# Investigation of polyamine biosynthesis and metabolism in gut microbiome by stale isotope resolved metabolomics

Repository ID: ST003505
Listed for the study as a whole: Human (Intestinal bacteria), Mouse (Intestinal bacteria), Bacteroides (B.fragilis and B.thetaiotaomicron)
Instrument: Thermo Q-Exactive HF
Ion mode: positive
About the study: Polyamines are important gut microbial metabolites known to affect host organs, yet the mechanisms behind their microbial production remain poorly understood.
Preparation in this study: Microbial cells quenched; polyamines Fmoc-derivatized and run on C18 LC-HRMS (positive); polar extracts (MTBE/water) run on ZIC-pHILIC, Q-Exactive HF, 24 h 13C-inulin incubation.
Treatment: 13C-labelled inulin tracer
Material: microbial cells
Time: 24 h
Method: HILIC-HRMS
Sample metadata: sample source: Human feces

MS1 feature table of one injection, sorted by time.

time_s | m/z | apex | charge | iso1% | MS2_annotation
35 | 74.0971 | 1.6e7 | 1 | 5 |
35 | 114.0915 | 3.7e6 | - | - |
35 | 158.1651 | 3.5e6 | 1 | 12 |
35 | 160.1718 | 2.8e6 | 1 | 13 |
36 | 74.0607 | 2.3e6 | - | - |
38 | 74.0971 | 3.5e6 | - | - |
41 | 114.0915 | 5.6e6 | - | - | C6H12NO+
41 | 74.0971 | 4.3e6 | - | - |
41 | 80.0501 | 2.6e6 | - | - |
43 | 102.1280 | 6.4e7 | - | - |
43 | 114.0915 | 4.8e6 | - | - | C6H12NO+
43 | 74.0971 | 4.4e6 | - | - |
43 | 74.0607 | 3.4e6 | - | - |
43 | 80.0501 | 2.9e6 | - | - |
45 | 74.0971 | 3.1e6 | - | - |
46 | 114.0915 | 4.8e6 | - | - | C6H12NO+
46 | 74.0971 | 4.1e6 | - | - |
46 | 74.0607 | 3.0e6 | - | - |
48 | 102.1281 | 6.6e7 | - | - |
48 | 74.0607 | 3.2e6 | - | - |
51 | 74.0971 | 2.7e6 | - | - |
56 | 102.1280 | 9.9e7 | 1 | 6 |
56 | 74.0971 | 5.1e6 | - | - |
56 | 80.0501 | 3.6e6 | 1 | 7 |
56 | 73.0655 | 2.3e6 | 1 | 4 |
59 | 102.1280 | 5.7e7 | - | - |
61 | 74.0607 | 2.2e6 | - | - |
64 | 74.0607 | 3.0e6 | - | - |
65 | 102.1280 | 7.3e7 | - | - |
66 | 114.0915 | 5.9e6 | - | - |
66 | 74.0971 | 3.0e6 | - | - |
68 | 102.1280 | 6.3e7 | - | - |
69 | 74.0607 | 3.6e6 | - | - |
72 | 114.0915 | 4.4e6 | - | - |
72 | 74.0607 | 2.4e6 | - | - |
75 | 74.0971 | 2.7e6 | - | - |
76 | 114.0915 | 5.4e6 | - | - |
77 | 74.0607 | 3.8e6 | - | - |
80 | 102.1281 | 8.1e7 | - | - |
80 | 114.0915 | 6.7e6 | - | - |
80 | 74.0971 | 2.8e6 | - | - |
82 | 102.1280 | 8.6e7 | - | - |
82 | 80.0501 | 3.1e6 | 1 | 6 |
82 | 74.0971 | 2.7e6 | - | - |
83 | 74.0607 | 4.0e6 | - | - |
83 | 102.1281 | 5.3e7 | - | - |
90 | 102.1281 | 6.4e7 | - | - |
90 | 114.0915 | 5.3e6 | - | - |
97 | 102.1281 | 8.3e7 | 1 | 0 |
97 | 80.0501 | 2.6e6 | - | - |
97 | 74.0971 | 2.4e6 | - | - |
98 | 114.0915 | 5.5e6 | - | - |
98 | 212.0949 | 3.5e6 | 1 | 6 | C7H18NO4S+
104 | 502.3161 | 3.3e6 | - | - |
108 | 338.3414 | 4.4e6 | 1 | 22 |
109 | 102.1281 | 4.1e7 | - | - |
117 | 102.1281 | 5.0e7 | - | - |
118 | 416.2275 | 4.4e6 | 1 | 22 |
121 | 272.1854 | 7.5e6 | 1 | 16 | C14H26NO4+
121 | 255.1588 | 5.7e6 | 1 | 14 | C14H23O4+
123 | 432.2379 | 1.3e7 | 1 | 26 |
123 | 502.3160 | 6.1e6 | 1 | 31 |
123 | 415.2111 | 5.7e6 | - | - |
123 | 223.0635 | 4.9e6 | 1 | 4 |
123 | 393.2856 | 2.8e6 | 1 | 18 |
123 | 652.4021 | 2.4e6 | 1 | 36 |
126 | 245.1858 | 4.9e6 | 1 | 13 |
128 | 231.1701 | 8.2e6 | 1 | 12 |
128 | 203.1390 | 5.4e6 | 1 | 10 |
128 | 229.1545 | 4.9e6 | 1 | 11 |
128 | 189.1233 | 4.7e6 | 1 | 10 |
128 | 219.1338 | 4.1e6 | 1 | 9 |
128 | 302.1960 | 3.7e6 | 1 | 15 |
128 | 261.1443 | 3.2e6 | 1 | 11 |
128 | 233.1494 | 3.0e6 | 1 | 10 |
128 | 260.1603 | 2.5e6 | 1 | 12 |
128 | 246.1446 | 2.4e6 | 1 | 10 |
128 | 215.1389 | 2.2e6 | 1 | 10 |
130 | 258.1810 | 3.6e6 | 1 | 20 |
130 | 279.1008 | 2.4e6 | - | - |
134 | 102.1281 | 5.1e7 | - | - |
134 | 433.2410 | 3.8e6 | - | - |
134 | 316.2116 | 3.7e6 | - | - |
134 | 146.0269 | 2.7e6 | 1 | 7 |
135 | 432.2377 | 1.5e7 | - | - |
137 | 114.0915 | 5.9e6 | - | - | C6H12NO+
138 | 212.0949 | 1.6e7 | 1 | 7 | C7H18NO4S+
138 | 415.2109 | 7.5e6 | 1 | 26 |
138 | 130.0499 | 3.9e6 | 1 | 6 |
138 | 192.0775 | 3.3e6 | 1 | 10 |
138 | 124.0393 | 2.5e6 | 1 | 6 |
139 | 114.0915 | 6.1e6 | - | - | C6H12NO+
140 | 102.1280 | 8.3e7 | - | - |
140 | 134.0269 | 2.5e7 | - | - |
140 | 502.3158 | 6.1e6 | 1 | 31 |
140 | 460.2687 | 2.7e6 | 1 | 28 | C26H38NO6+
142 | 130.0498 | 2.2e6 | - | - |
143 | 235.1186 | 8.1e6 | 1 | 12 | C11H15N4O2+
143 | 226.1798 | 5.5e6 | 1 | 14 | C13H24NO2+
143 | 228.1955 | 4.8e6 | - | - | C13H26NO2+
146 | 80.0500 | 2.7e6 | 1 | 6 |
147 | 338.3412 | 3.4e7 | - | - | C22H44NO+
147 | 114.0915 | 8.4e6 | 1 | 7 | C6H12NO+
147 | 279.1587 | 6.6e6 | 1 | 17 |
147 | 149.0232 | 5.2e6 | 1 | 8 |
147 | 74.0607 | 4.1e6 | 1 | 4 |
147 | 130.0498 | 3.2e6 | - | - |
147 | 275.2577 | 2.7e6 | 1 | 17 | C16H35O3+
147 | 73.0654 | 2.7e6 | - | - |
149 | 288.2893 | 1.0e7 | - | - |
149 | 339.3447 | 8.4e6 | - | - |
149 | 316.3205 | 3.5e6 | 1 | 24 | C19H42NO2+
150 | 102.1280 | 1.4e8 | 1 | 0 |
150 | 166.0861 | 6.2e6 | 1 | 10 | C9H12NO2+
150 | 74.0971 | 4.2e6 | 1 | 4 |
150 | 104.0708 | 2.4e6 | - | - |
152 | 114.0915 | 5.1e6 | - | - |
154 | 102.1281 | 9.7e7 | - | - |
154 | 114.0915 | 5.4e6 | - | - |
156 | 160.1331 | 1.6e7 | 1 | 10 | C8H18NO2+
156 | 130.0498 | 2.9e6 | 1 | 6 |
158 | 118.0864 | 1.4e7 | 1 | 6 |
159 | 102.1280 | 1.2e8 | 1 | 7 |
159 | 132.1019 | 2.0e7 | 1 | 7 | C6H14NO2+
159 | 148.0603 | 1.1e7 | - | - | glutamic acid, C5H9NO4 [M+H]+
159 | 114.0915 | 6.6e6 | - | - |
159 | 74.0607 | 3.8e6 | - | - |
159 | 86.0969 | 3.1e6 | 1 | 6 |
164 | 102.1280 | 6.6e7 | - | - |
170 | 102.1280 | 5.6e7 | - | - |
181 | 102.1280 | 5.8e7 | - | - |
183 | 102.1280 | 8.4e7 | - | - |
183 | 74.0971 | 3.1e6 | - | - |
183 | 80.0500 | 2.9e6 | - | - |
183 | 114.0915 | 5.9e6 | - | - |
188 | 102.1280 | 4.5e7 | - | - |
192 | 114.0915 | 5.2e6 | - | - |
192 | 74.0607 | 4.1e6 | - | - |
192 | 86.0605 | 2.6e6 | - | - |
192 | 74.0971 | 2.6e6 | - | - |
192 | 80.0500 | 2.5e6 | - | - |
192 | 102.1280 | 6.4e7 | - | - |
201 | 74.0607 | 2.7e6 | - | - |
203 | 102.1280 | 4.7e7 | - | - |
203 | 74.0970 | 2.4e6 | - | - |
207 | 102.1280 | 3.0e7 | - | - |
207 | 123.0553 | 2.2e6 | - | - | C6H6N2O [M+H]+
212 | 74.0607 | 2.7e6 | - | - |
216 | 274.2737 | 2.5e6 | - | - |
220 | 102.1281 | 1.5e7 | - | - |
228 | 102.1280 | 1.2e7 | - | - |
230 | 114.0915 | 2.4e6 | - | - |
233 | 102.1280 | 1.2e7 | - | - |
239 | 102.1281 | 6.4e6 | - | - |
239 | 272.1853 | 2.3e6 | 1 | 14 | C14H26NO4+
241 | 231.1700 | 2.2e6 | 1 | 11 |
243 | 202.1799 | 2.1e7 | 1 | 12 | 4-Hydroxy-1-(2-hydroxyethyl)-2,2,6,6-tetramethylpiperidine, C11H23NO2 [M+H]+
243 | 203.1388 | 7.8e6 | 1 | 11 | C9H19N2O3+
243 | 233.1492 | 3.0e6 | 1 | 13 |
244 | 235.1186 | 4.2e7 | 1 | 12 | C11H15N4O2+
244 | 134.0269 | 2.4e7 | 1 | 4 |
244 | 189.1232 | 1.3e7 | 1 | 10 |
244 | 229.1544 | 9.0e6 | 1 | 10 |
244 | 219.1336 | 6.7e6 | 1 | 11 |
244 | 118.0863 | 6.4e6 | 1 | 6 |
244 | 251.1498 | 5.5e6 | 1 | 12 |
244 | 246.1444 | 5.4e6 | 1 | 12 |
244 | 215.1388 | 4.8e6 | 1 | 11 |
244 | 260.1601 | 4.5e6 | 1 | 12 |
244 | 146.0268 | 2.4e6 | 1 | 6 |
244 | 123.0553 | 1.3e7 | 1 | 7 | C6H6N2O [M+H]+
244 | 128.0721 | 4.7e6 | 1 | 18 |
244 | 298.0964 | 2.4e6 | 1 | 14 |
244 | 269.1604 | 2.3e6 | 1 | 12 |
245 | 120.0809 | 3.3e7 | 1 | 8 | C8H10N+
245 | 166.0861 | 1.2e8 | 1 | 10 | C9H12NO2+
246 | 102.1280 | 2.1e7 | - | - |
247 | 102.1281 | 1.6e7 | - | - |
248 | 114.0915 | 3.3e6 | - | - |
249 | 148.0603 | 1.0e7 | - | - | glutamic acid, C5H9NO4 [M+H]+
254 | 102.1280 | 2.0e7 | - | - |
255 | 102.1281 | 2.1e7 | - | - |
257 | 268.1038 | 1.6e7 | 1 | 14 | C10H14N5O4+
257 | 273.1205 | 4.1e6 | - | - |
258 | 275.1271 | 2.4e6 | - | - |
263 | 80.0501 | 2.3e6 | - | - |
264 | 74.0607 | 3.1e6 | - | - |
269 | 130.0499 | 3.4e6 | - | - |
271 | 80.0501 | 2.7e6 | - | - |
274 | 136.0617 | 5.5e7 | 1 | 8 |
274 | 202.1800 | 8.4e6 | 1 | 12 | 4-Hydroxy-1-(2-hydroxyethyl)-2,2,6,6-tetramethylpiperidine, C11H23NO2 [M+H]+
274 | 130.0498 | 4.2e6 | 1 | 6 |
274 | 114.0915 | 5.7e6 | - | - | C6H12NO+
275 | 74.0607 | 3.5e6 | - | - |
275 | 80.0500 | 2.6e6 | - | - |
275 | 102.1280 | 2.1e7 | 1 | 6 |
279 | 120.0808 | 8.0e6 | 1 | 10 | C8H10N+
283 | 166.0861 | 3.0e7 | 1 | 10 | C9H11NO2 [M+H]+
286 | 114.0915 | 4.3e6 | - | - |
292 | 102.1280 | 1.5e7 | - | - |
